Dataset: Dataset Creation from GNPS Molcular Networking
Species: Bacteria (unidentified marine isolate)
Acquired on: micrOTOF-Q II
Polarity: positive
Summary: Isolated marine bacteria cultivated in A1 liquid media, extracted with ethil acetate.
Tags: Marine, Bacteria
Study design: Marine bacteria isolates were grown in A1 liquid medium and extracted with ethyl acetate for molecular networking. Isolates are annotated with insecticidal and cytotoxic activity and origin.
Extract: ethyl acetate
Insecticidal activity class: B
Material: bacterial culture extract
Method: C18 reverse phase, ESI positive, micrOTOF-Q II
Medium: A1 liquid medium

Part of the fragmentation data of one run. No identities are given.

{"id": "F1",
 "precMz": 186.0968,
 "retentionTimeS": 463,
 "mass": [91.050, 103.052, 104.049, 115.053, 116.059, 117.060, 128.061, 129.068, 143.073, 186.094],
 "y": [9, 4, 3, 100, 25, 7, 7, 3, 12, 10]}

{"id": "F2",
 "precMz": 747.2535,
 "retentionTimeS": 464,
 "mass": [114.056, 159.077, 296.100, 317.132, 536.196, 537.185, 554.206, 611.230, 612.224, 747.244],
 "y": [2, 3, 3, 3, 8, 5, 7, 3, 2, 100]}

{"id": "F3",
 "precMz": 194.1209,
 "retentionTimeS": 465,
 "mass": [91.056, 93.065, 98.050, 102.045, 103.054, 107.054, 114.088, 121.064, 122.063, 129.037],
 "y": [15, 20, 4, 5, 45, 13, 11, 100, 15, 4]}

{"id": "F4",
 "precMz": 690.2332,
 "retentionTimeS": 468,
 "mass": [137.017, 378.129, 379.128, 479.173, 480.174, 497.185, 672.213, 673.215, 674.223, 690.225],
 "y": [5, 36, 6, 31, 12, 6, 100, 29, 5, 82]}

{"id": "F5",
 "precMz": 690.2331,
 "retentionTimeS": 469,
 "mass": [137.027, 295.089, 378.129, 479.174, 480.179, 497.181, 536.197, 672.214, 673.217, 674.220],
 "y": [10, 6, 25, 42, 8, 11, 9, 100, 39, 7]}

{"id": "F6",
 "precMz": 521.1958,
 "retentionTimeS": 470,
 "mass": [113.102, 130.063, 277.117, 282.124, 294.040, 296.071, 311.081, 312.059, 329.079, 493.212],
 "y": [13, 7, 10, 100, 7, 7, 15, 14, 28, 25]}

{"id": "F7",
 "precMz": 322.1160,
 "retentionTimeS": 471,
 "mass": [97.061, 114.089, 130.061, 186.095, 252.096, 260.064, 278.109, 303.128, 320.167, 322.116],
 "y": [43, 36, 44, 39, 52, 53, 60, 94, 100, 97]}

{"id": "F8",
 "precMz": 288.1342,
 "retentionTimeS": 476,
 "mass": [98.057, 105.064, 110.079, 119.085, 125.071, 127.078, 175.807, 211.145, 270.139, 285.115],
 "y": [100, 41, 21, 24, 20, 48, 22, 29, 19, 19]}

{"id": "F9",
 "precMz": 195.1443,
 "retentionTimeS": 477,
 "mass": [91.053, 93.066, 95.078, 103.044, 108.041, 115.051, 120.038, 122.055, 154.072, 181.077],
 "y": [65, 40, 43, 39, 65, 69, 36, 41, 46, 100]}

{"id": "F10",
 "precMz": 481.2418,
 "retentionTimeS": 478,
 "mass": [102.090, 130.068, 259.164, 272.150, 277.178, 278.174, 463.226, 465.213, 479.216, 481.246],
 "y": [23, 16, 29, 12, 100, 20, 32, 14, 13, 43]}

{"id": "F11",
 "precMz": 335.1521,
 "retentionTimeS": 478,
 "mass": [106.046, 120.043, 288.122, 300.177, 301.176, 313.100, 316.086, 318.185, 319.134, 335.153],
 "y": [5, 8, 5, 15, 7, 7, 6, 10, 8, 100]}

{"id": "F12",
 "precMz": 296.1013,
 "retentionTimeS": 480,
 "mass": [93.054, 96.073, 103.046, 118.059, 121.037, 130.060, 268.110, 270.115, 280.139, 294.154],
 "y": [25, 25, 22, 55, 22, 39, 100, 54, 27, 32]}

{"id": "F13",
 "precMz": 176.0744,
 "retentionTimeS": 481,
 "mass": [92.044, 102.044, 103.049, 105.024, 108.045, 120.044, 121.042, 128.053, 130.061, 131.047],
 "y": [8, 5, 3, 3, 3, 100, 11, 9, 16, 4]}

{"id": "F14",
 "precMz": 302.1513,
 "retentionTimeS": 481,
 "mass": [104.047, 117.059, 130.065, 132.043, 256.139, 282.128, 283.123, 284.143, 285.136, 300.131],
 "y": [12, 27, 61, 18, 15, 41, 20, 100, 20, 39]}

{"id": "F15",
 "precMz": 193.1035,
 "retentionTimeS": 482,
 "mass": [92.045, 93.045, 103.050, 104.045, 120.044, 121.047, 129.039, 158.061, 176.074, 177.089],
 "y": [11, 4, 15, 12, 100, 12, 3, 3, 19, 3]}

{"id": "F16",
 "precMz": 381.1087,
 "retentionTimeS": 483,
 "mass": [132.039, 289.088, 301.086, 302.139, 319.119, 320.111, 335.099, 362.179, 363.109, 379.159],
 "y": [46, 48, 41, 48, 70, 48, 51, 74, 100, 89]}

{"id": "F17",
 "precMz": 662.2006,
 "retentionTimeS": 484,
 "mass": [120.046, 137.024, 361.149, 362.155, 424.127, 451.169, 469.155, 486.128, 526.181, 662.193],
 "y": [86, 20, 100, 23, 85, 27, 47, 23, 32, 87]}

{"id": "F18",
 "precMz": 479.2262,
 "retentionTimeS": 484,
 "mass": [257.136, 273.094, 275.156, 276.178, 302.133, 321.135, 326.095, 344.165, 461.189, 477.164],
 "y": [16, 13, 100, 14, 13, 17, 13, 13, 15, 14]}

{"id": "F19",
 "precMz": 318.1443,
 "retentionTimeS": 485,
 "mass": [105.036, 132.046, 146.064, 281.049, 283.113, 285.144, 300.129, 301.133, 302.133, 316.127],
 "y": [29, 27, 30, 26, 43, 42, 100, 39, 31, 31]}

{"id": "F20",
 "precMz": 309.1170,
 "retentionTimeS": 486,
 "mass": [91.044, 95.057, 103.045, 108.044, 130.072, 170.062, 290.168, 291.139, 293.126, 307.152],
 "y": [66, 99, 80, 100, 60, 59, 69, 80, 76, 61]}

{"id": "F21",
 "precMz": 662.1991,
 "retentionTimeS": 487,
 "mass": [120.043, 361.148, 424.132, 425.128, 451.141, 469.156, 470.147, 486.128, 526.173, 662.194],
 "y": [82, 80, 100, 21, 44, 79, 15, 13, 26, 74]}

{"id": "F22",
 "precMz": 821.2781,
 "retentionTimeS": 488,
 "mass": [106.027, 264.095, 265.097, 301.116, 347.132, 610.242, 628.234, 629.256, 660.229, 821.267],
 "y": [14, 38, 12, 7, 8, 8, 19, 16, 7, 100]}

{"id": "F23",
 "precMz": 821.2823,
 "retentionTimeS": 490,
 "mass": [135.054, 264.100, 347.134, 348.134, 610.210, 611.224, 628.230, 629.238, 685.253, 821.276],
 "y": [8, 30, 15, 6, 6, 5, 13, 11, 7, 100]}

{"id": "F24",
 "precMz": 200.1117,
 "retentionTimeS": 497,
 "mass": [91.049, 103.049, 104.048, 115.056, 116.059, 127.049, 128.061, 129.070, 156.082, 200.112],
 "y": [13, 18, 15, 100, 19, 14, 63, 35, 63, 29]}

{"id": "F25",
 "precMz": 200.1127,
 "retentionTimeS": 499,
 "mass": [91.050, 103.051, 115.054, 116.057, 117.059, 128.060, 129.069, 156.080, 157.088, 200.112],
 "y": [13, 11, 100, 21, 9, 50, 35, 52, 14, 22]}

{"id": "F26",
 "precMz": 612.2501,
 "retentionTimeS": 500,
 "mass": [120.044, 283.067, 306.149, 324.103, 336.133, 366.142, 402.110, 403.103, 420.114, 443.128],
 "y": [10, 8, 13, 8, 8, 27, 100, 9, 50, 35]}

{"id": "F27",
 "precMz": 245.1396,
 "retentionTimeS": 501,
 "mass": [98.054, 103.052, 104.055, 105.067, 112.025, 120.079, 121.082, 125.069, 153.066, 154.075],
 "y": [17, 69, 9, 7, 5, 100, 15, 6, 5, 14]}

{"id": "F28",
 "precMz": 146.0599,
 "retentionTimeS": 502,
 "mass": [99.152, 105.031],
 "y": [32, 100]}

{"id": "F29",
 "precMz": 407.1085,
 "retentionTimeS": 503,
 "mass": [299.100, 302.092, 344.107, 360.115, 364.123, 376.133, 388.123, 389.120, 390.106, 405.149],
 "y": [23, 70, 29, 32, 43, 32, 100, 38, 46, 36]}

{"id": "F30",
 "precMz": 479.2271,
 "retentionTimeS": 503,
 "mass": [97.030, 100.075, 109.027, 127.041, 257.149, 267.115, 268.116, 275.161, 276.166, 477.150],
 "y": [11, 13, 8, 7, 23, 37, 8, 100, 14, 8]}

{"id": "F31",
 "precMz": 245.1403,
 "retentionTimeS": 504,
 "mass": [91.049, 98.055, 103.052, 104.055, 120.079, 121.083, 125.068, 137.069, 153.065, 154.074],
 "y": [5, 16, 58, 7, 100, 8, 7, 5, 5, 16]}

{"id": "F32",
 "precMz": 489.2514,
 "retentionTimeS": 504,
 "mass": [98.056, 103.051, 120.080, 121.082, 131.047, 153.066, 154.074, 155.076, 172.114, 245.134],
 "y": [10, 8, 100, 8, 7, 5, 56, 5, 6, 5]}

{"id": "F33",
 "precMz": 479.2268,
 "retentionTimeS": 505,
 "mass": [97.024, 102.087, 109.025, 120.042, 257.147, 267.104, 272.093, 275.158, 276.164, 436.088],
 "y": [9, 9, 11, 10, 19, 31, 9, 100, 9, 11]}

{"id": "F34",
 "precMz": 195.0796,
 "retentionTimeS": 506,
 "mass": [89.032, 92.040, 94.041, 107.054, 108.073, 109.091, 116.103, 117.105, 120.048, 137.057],
 "y": [17, 23, 33, 24, 21, 18, 100, 24, 37, 14]}

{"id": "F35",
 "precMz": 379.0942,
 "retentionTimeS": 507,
 "mass": [98.055, 120.062, 154.078, 245.135, 271.086, 299.082, 300.086, 317.092, 318.094, 379.091],
 "y": [6, 11, 7, 7, 21, 32, 12, 70, 9, 100]}

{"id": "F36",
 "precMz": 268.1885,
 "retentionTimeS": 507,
 "mass": [91.034, 92.044, 103.050, 105.063, 120.045, 128.052, 130.035, 137.066, 249.067, 268.187],
 "y": [5, 6, 9, 5, 13, 6, 19, 5, 5, 100]}

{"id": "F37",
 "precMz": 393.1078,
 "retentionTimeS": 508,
 "mass": [120.040, 271.086, 272.097, 299.078, 316.080, 331.121, 373.212, 375.108, 391.208, 393.111],
 "y": [10, 23, 23, 10, 11, 11, 11, 9, 8, 100]}

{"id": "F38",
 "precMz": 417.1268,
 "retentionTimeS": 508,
 "mass": [95.023, 113.034, 120.047, 136.057, 176.097, 255.081, 281.104, 282.096, 302.102, 415.140],
 "y": [51, 23, 22, 21, 16, 19, 28, 17, 100, 22]}

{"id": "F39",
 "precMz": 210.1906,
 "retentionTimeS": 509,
 "mass": [91.047, 95.081, 98.056, 107.081, 108.056, 109.099, 114.087, 115.072, 153.074, 154.069],
 "y": [29, 60, 56, 75, 36, 54, 100, 27, 19, 16]}

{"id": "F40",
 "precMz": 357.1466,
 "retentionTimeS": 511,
 "mass": [104.043, 107.052, 110.058, 144.085, 245.126, 279.184, 321.126, 327.101, 341.080, 357.143],
 "y": [6, 13, 11, 6, 6, 6, 7, 6, 6, 100]}

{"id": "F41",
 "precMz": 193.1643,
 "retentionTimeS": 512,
 "mass": [91.051, 93.066, 94.062, 95.078, 104.043, 107.083, 109.063, 114.110, 116.107, 120.057],
 "y": [53, 27, 25, 49, 26, 40, 27, 28, 100, 24]}

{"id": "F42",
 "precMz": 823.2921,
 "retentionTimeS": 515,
 "mass": [344.066, 393.184, 394.184, 395.183, 530.198, 551.236, 552.247, 688.278, 689.287, 726.302],
 "y": [20, 100, 38, 26, 81, 54, 25, 23, 33, 23]}

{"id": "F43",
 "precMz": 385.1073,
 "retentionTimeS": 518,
 "mass": [287.128, 302.135, 321.106, 325.093, 331.101, 349.081, 350.081, 367.093, 368.098, 385.108],
 "y": [6, 6, 5, 5, 5, 25, 6, 89, 14, 100]}

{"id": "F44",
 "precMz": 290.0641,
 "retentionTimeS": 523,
 "mass": [105.062, 106.077, 116.058, 123.054, 130.064, 153.065, 169.092, 259.132, 271.146, 277.059],
 "y": [93, 61, 52, 67, 100, 56, 54, 56, 68, 99]}

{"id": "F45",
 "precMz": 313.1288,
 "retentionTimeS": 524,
 "mass": [113.060, 137.044, 259.097, 277.102, 294.100, 295.123, 296.112, 297.124, 311.147, 313.129],
 "y": [10, 8, 5, 35, 6, 9, 9, 5, 5, 100]}

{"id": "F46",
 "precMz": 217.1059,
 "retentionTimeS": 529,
 "mass": [91.049, 100.036, 103.052, 117.056, 118.064, 119.066, 120.042, 130.064, 131.064, 157.076],
 "y": [6, 10, 54, 6, 64, 8, 15, 100, 12, 12]}

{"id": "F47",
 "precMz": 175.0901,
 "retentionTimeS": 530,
 "mass": [91.048, 102.042, 103.054, 105.057, 112.024, 117.052, 118.068, 119.074, 130.065, 158.059],
 "y": [19, 34, 56, 10, 10, 14, 19, 8, 100, 8]}

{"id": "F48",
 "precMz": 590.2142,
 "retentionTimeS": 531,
 "mass": [120.044, 137.023, 295.094, 311.140, 361.151, 379.162, 414.149, 415.153, 572.198, 573.203],
 "y": [79, 14, 25, 61, 49, 24, 100, 19, 59, 23]}

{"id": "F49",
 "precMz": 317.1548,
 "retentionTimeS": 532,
 "mass": [99.056, 103.050, 104.045, 146.068, 262.123, 272.138, 282.129, 299.102, 300.150, 301.126],
 "y": [60, 96, 72, 61, 52, 57, 55, 75, 72, 100]}

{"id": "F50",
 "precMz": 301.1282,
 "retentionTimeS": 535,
 "mass": [97.063, 103.054, 107.051, 108.044, 120.078, 261.124, 264.100, 281.038, 283.054, 284.146],
 "y": [29, 87, 100, 31, 55, 62, 57, 88, 73, 42]}

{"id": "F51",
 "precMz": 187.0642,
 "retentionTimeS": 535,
 "mass": [92.045, 99.019, 104.049, 105.059, 114.032, 115.058, 120.044, 126.039, 128.057, 132.059],
 "y": [19, 19, 94, 28, 23, 40, 100, 41, 17, 15]}

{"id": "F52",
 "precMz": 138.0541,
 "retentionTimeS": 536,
 "mass": [91.948, 92.044, 93.051, 95.978, 120.045],
 "y": [7, 46, 24, 4, 100]}

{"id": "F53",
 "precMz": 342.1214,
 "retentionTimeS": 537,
 "mass": [97.024, 106.066, 120.044, 121.047, 127.042, 132.046, 138.051, 323.127, 324.089, 325.117],
 "y": [6, 7, 100, 5, 9, 8, 6, 7, 7, 8]}

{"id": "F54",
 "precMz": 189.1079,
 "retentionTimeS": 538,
 "mass": [91.050, 102.039, 104.061, 106.026, 109.020, 115.054, 118.021, 120.038, 142.049, 147.091],
 "y": [81, 42, 47, 47, 56, 79, 41, 100, 44, 44]}

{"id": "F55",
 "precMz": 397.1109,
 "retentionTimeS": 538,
 "mass": [120.082, 127.032, 129.063, 306.113, 337.083, 364.174, 366.169, 378.160, 379.142, 397.110],
 "y": [9, 9, 10, 11, 91, 11, 10, 23, 13, 100]}

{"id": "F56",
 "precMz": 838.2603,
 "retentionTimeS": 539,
 "mass": [135.053, 264.095, 285.122, 345.130, 407.156, 562.179, 645.216, 646.210, 823.227, 838.258],
 "y": [22, 35, 24, 20, 26, 19, 32, 58, 20, 100]}

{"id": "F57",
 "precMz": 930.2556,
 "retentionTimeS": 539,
 "mass": [270.054, 295.105, 300.039, 317.057, 359.254, 374.084, 445.157, 581.220, 688.243, 904.321],
 "y": [50, 78, 51, 100, 57, 53, 80, 90, 90, 53]}

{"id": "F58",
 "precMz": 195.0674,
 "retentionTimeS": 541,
 "mass": [91.050, 98.056, 107.001, 107.054, 115.049, 116.100, 118.034, 119.085, 121.071, 133.072],
 "y": [71, 22, 100, 67, 23, 72, 42, 23, 35, 27]}

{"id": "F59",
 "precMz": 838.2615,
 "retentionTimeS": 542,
 "mass": [137.023, 264.093, 282.090, 347.132, 408.154, 627.196, 645.220, 646.222, 647.210, 838.253],
 "y": [14, 17, 11, 12, 11, 10, 34, 60, 21, 100]}

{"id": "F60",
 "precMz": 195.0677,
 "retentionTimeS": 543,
 "mass": [100.072, 106.997, 107.072, 108.072, 118.033, 120.078, 123.090, 133.076, 135.110, 149.108],
 "y": [26, 100, 17, 27, 24, 23, 26, 16, 20, 22]}

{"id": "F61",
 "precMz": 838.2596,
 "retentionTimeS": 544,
 "mass": [264.098, 295.088, 333.117, 627.206, 628.211, 645.220, 646.218, 647.231, 703.233, 838.255],
 "y": [21, 14, 24, 12, 10, 47, 79, 14, 12, 100]}

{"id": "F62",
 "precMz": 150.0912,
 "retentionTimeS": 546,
 "mass": [91.049, 92.057, 104.061, 105.071, 106.074, 146.095],
 "y": [89, 8, 13, 100, 31, 17]}

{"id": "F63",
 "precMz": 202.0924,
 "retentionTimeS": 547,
 "mass": [103.054, 105.075, 115.050, 116.054, 117.062, 127.057, 128.062, 129.064, 130.067, 156.076],
 "y": [24, 23, 100, 26, 16, 26, 91, 85, 43, 21]}

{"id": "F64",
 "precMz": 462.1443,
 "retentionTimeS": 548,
 "mass": [93.066, 109.106, 111.066, 273.137, 298.105, 331.125, 443.173, 447.130, 460.178, 462.148],
 "y": [10, 8, 8, 9, 9, 13, 11, 12, 16, 100]}

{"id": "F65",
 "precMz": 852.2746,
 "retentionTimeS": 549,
 "mass": [268.140, 281.125, 295.092, 348.132, 378.123, 447.127, 659.278, 660.235, 717.245, 852.268],
 "y": [22, 28, 30, 22, 49, 22, 24, 26, 25, 100]}

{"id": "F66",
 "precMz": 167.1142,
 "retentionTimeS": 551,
 "mass": [95.054, 99.052, 105.066, 124.070],
 "y": [100, 32, 45, 24]}

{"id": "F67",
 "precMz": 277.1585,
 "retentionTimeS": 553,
 "mass": [91.047, 105.046, 107.085, 120.040, 122.034, 130.023, 140.051, 158.054, 260.088, 275.142],
 "y": [48, 32, 53, 33, 30, 31, 33, 28, 66, 100]}

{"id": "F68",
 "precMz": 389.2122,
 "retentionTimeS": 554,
 "mass": [124.035, 298.103, 310.086, 327.127, 354.264, 355.137, 370.181, 371.203, 371.334, 387.177],
 "y": [55, 87, 77, 55, 73, 53, 54, 100, 71, 70]}

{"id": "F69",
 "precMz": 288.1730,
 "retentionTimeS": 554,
 "mass": [91.050, 104.049, 105.066, 115.047, 120.048, 133.102, 270.156, 271.141, 272.147, 273.167],
 "y": [13, 5, 5, 3, 6, 5, 3, 100, 17, 6]}

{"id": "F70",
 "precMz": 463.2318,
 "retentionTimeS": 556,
 "mass": [97.020, 99.012, 101.033, 102.093, 109.028, 110.054, 127.038, 259.165, 260.171, 299.156],
 "y": [8, 6, 7, 5, 12, 6, 12, 100, 14, 5]}

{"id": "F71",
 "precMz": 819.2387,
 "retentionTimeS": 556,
 "mass": [295.091, 353.147, 357.087, 415.111, 428.190, 626.205, 627.185, 628.197, 683.199, 684.199],
 "y": [26, 16, 15, 17, 24, 100, 93, 34, 20, 20]}

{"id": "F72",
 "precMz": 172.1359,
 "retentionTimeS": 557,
 "mass": [95.082, 96.087, 112.015, 113.027, 115.047, 116.113, 127.116, 128.051, 128.113, 132.090],
 "y": [59, 32, 23, 54, 27, 33, 100, 11, 31, 31]}

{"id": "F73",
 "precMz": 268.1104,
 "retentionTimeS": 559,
 "mass": [91.048, 105.039, 106.053, 117.043, 135.053, 168.084, 250.102, 251.107, 266.164, 268.107],
 "y": [57, 16, 14, 46, 25, 14, 100, 27, 15, 19]}

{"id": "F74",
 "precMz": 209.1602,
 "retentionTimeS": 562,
 "mass": [91.050, 95.082, 103.049, 104.049, 106.052, 107.063, 108.083, 109.085, 115.049, 121.064],
 "y": [47, 69, 63, 58, 70, 38, 38, 41, 100, 44]}

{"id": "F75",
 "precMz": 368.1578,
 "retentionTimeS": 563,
 "mass": [99.043, 108.042, 110.033, 152.052, 278.104, 279.105, 348.097, 349.119, 366.127, 366.223],
 "y": [18, 16, 53, 24, 42, 19, 26, 26, 36, 100]}

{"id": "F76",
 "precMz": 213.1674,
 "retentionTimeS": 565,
 "mass": [91.052, 98.058, 100.073, 113.043, 114.091, 115.058, 117.053, 120.045, 126.038, 140.140],
 "y": [21, 37, 45, 25, 100, 23, 18, 18, 16, 66]}

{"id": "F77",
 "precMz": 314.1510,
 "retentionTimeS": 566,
 "mass": [99.051, 103.055, 114.034, 120.042, 270.156, 280.073, 281.088, 282.122, 295.081, 298.150],
 "y": [29, 31, 24, 83, 57, 21, 36, 88, 26, 100]}

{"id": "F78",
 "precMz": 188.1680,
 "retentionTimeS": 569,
 "mass": [93.065, 95.083, 97.067, 100.075, 103.049, 107.091, 111.080, 114.086, 116.065, 130.062],
 "y": [45, 36, 48, 100, 45, 68, 61, 66, 43, 58]}

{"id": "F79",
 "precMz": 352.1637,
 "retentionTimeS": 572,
 "mass": [111.069, 120.040, 136.062, 321.157, 322.162, 333.092, 335.144, 336.184, 350.233, 352.165],
 "y": [24, 33, 57, 46, 38, 28, 28, 24, 35, 100]}

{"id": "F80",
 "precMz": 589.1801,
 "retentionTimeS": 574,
 "mass": [137.023, 138.024, 277.081, 295.094, 315.082, 378.136, 379.133, 396.139, 397.139, 586.320],
 "y": [34, 16, 17, 100, 24, 40, 15, 76, 18, 18]}

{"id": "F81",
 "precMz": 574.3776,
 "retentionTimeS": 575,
 "mass": [297.169, 298.139, 299.111, 300.113, 301.115, 572.343, 574.372],
 "y": [1, 1, 100, 13, 2, 2, 13]}

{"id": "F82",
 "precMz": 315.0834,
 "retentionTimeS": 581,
 "mass": [102.035, 107.078, 114.077, 115.053, 126.125, 143.072, 268.136, 297.140, 298.140, 299.082],
 "y": [100, 66, 47, 68, 50, 48, 46, 96, 48, 46]}

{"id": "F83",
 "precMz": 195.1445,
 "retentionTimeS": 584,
 "mass": [91.044, 95.078, 97.056, 105.073, 107.089, 116.104, 119.082, 121.071, 137.098, 149.135],
 "y": [38, 39, 34, 68, 100, 52, 85, 39, 35, 34]}

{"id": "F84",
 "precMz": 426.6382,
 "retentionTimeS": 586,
 "mass": [106.027, 107.016, 109.031, 137.021, 264.095, 295.090, 347.138, 365.145, 408.185, 422.166],
 "y": [25, 20, 25, 100, 17, 15, 34, 21, 14, 14]}

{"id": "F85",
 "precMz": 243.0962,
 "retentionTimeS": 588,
 "mass": [91.050, 102.040, 103.052, 104.051, 116.048, 117.053, 118.065, 128.049, 130.061, 145.077],
 "y": [6, 6, 100, 28, 32, 10, 23, 5, 14, 10]}

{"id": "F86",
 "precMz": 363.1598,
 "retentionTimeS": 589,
 "mass": [102.035, 103.021, 120.047, 261.122, 303.137, 304.136, 305.142, 321.149, 328.112, 361.135],
 "y": [4, 7, 4, 3, 100, 17, 7, 8, 5, 4]}

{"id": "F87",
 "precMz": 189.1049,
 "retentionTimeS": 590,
 "mass": [91.051, 109.108, 119.038, 120.046, 127.058, 128.040, 129.082, 147.039, 155.083, 189.103],
 "y": [47, 40, 66, 100, 33, 52, 42, 49, 37, 34]}

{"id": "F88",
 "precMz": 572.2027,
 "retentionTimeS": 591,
 "mass": [120.044, 121.052, 137.022, 295.091, 296.091, 361.148, 379.148, 396.139, 397.140, 570.329],
 "y": [100, 10, 15, 61, 13, 32, 12, 69, 18, 11]}

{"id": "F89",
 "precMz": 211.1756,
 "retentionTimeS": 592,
 "mass": [91.045, 95.079, 98.050, 99.059, 114.046, 114.086, 115.053, 119.080, 121.068, 140.043],
 "y": [41, 100, 53, 24, 44, 36, 82, 54, 33, 39]}

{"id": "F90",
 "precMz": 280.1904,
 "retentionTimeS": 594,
 "mass": [100.074, 115.056, 120.042, 130.062, 145.072, 160.048, 167.070, 265.079, 278.135, 280.190],
 "y": [5, 5, 12, 9, 5, 5, 5, 8, 5, 100]}

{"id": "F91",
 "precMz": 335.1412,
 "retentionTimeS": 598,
 "mass": [105.031, 110.052, 120.046, 143.067, 155.077, 278.102, 302.091, 317.178, 318.141, 335.137],
 "y": [4, 5, 14, 9, 4, 28, 8, 8, 5, 100]}

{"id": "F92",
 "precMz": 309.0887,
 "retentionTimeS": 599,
 "mass": [103.055, 263.074, 264.080, 272.124, 278.099, 281.093, 290.128, 291.093, 292.220, 307.097],
 "y": [70, 69, 100, 64, 48, 55, 69, 77, 58, 87]}

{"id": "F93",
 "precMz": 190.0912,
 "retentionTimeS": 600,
 "mass": [92.048, 93.053, 105.069, 110.987, 118.062, 119.077, 120.044, 126.043, 127.056, 146.059],
 "y": [8, 3, 6, 4, 3, 4, 100, 3, 3, 11]}

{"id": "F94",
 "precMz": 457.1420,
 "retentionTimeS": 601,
 "mass": [115.065, 277.128, 278.094, 281.108, 294.118, 295.099, 421.129, 439.121, 440.146, 455.145],
 "y": [40, 43, 60, 39, 60, 48, 45, 100, 82, 44]}

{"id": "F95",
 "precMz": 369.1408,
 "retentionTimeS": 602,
 "mass": [106.070, 108.041, 287.076, 306.077, 315.076, 333.081, 349.169, 351.123, 367.083, 367.208],
 "y": [40, 33, 34, 45, 96, 100, 35, 38, 55, 69]}

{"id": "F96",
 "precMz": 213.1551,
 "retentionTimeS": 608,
 "mass": [93.067, 95.083, 97.060, 105.073, 107.082, 109.096, 110.039, 113.058, 115.051, 135.114],
 "y": [44, 59, 100, 26, 30, 19, 23, 33, 21, 24]}

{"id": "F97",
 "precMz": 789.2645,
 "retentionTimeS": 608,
 "mass": [295.089, 578.206, 579.211, 596.221, 597.222, 653.241, 654.235, 690.216, 691.227, 789.257],
 "y": [10, 27, 15, 100, 55, 20, 13, 12, 12, 69]}

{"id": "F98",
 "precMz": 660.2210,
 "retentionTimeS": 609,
 "mass": [137.022, 277.082, 295.089, 348.119, 349.123, 384.143, 449.162, 467.174, 571.168, 589.176],
 "y": [45, 66, 19, 100, 19, 17, 15, 34, 26, 19]}

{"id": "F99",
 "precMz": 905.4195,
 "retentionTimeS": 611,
 "mass": [174.090, 277.080, 348.123, 349.122, 431.157, 467.169, 469.171, 660.209, 661.214, 662.220],
 "y": [14, 56, 61, 29, 14, 27, 16, 66, 100, 61]}

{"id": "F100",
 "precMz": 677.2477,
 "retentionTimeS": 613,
 "mass": [137.020, 277.084, 348.119, 349.124, 467.175, 468.173, 571.161, 589.177, 660.215, 661.221],
 "y": [23, 20, 100, 20, 33, 9, 9, 19, 26, 11]}
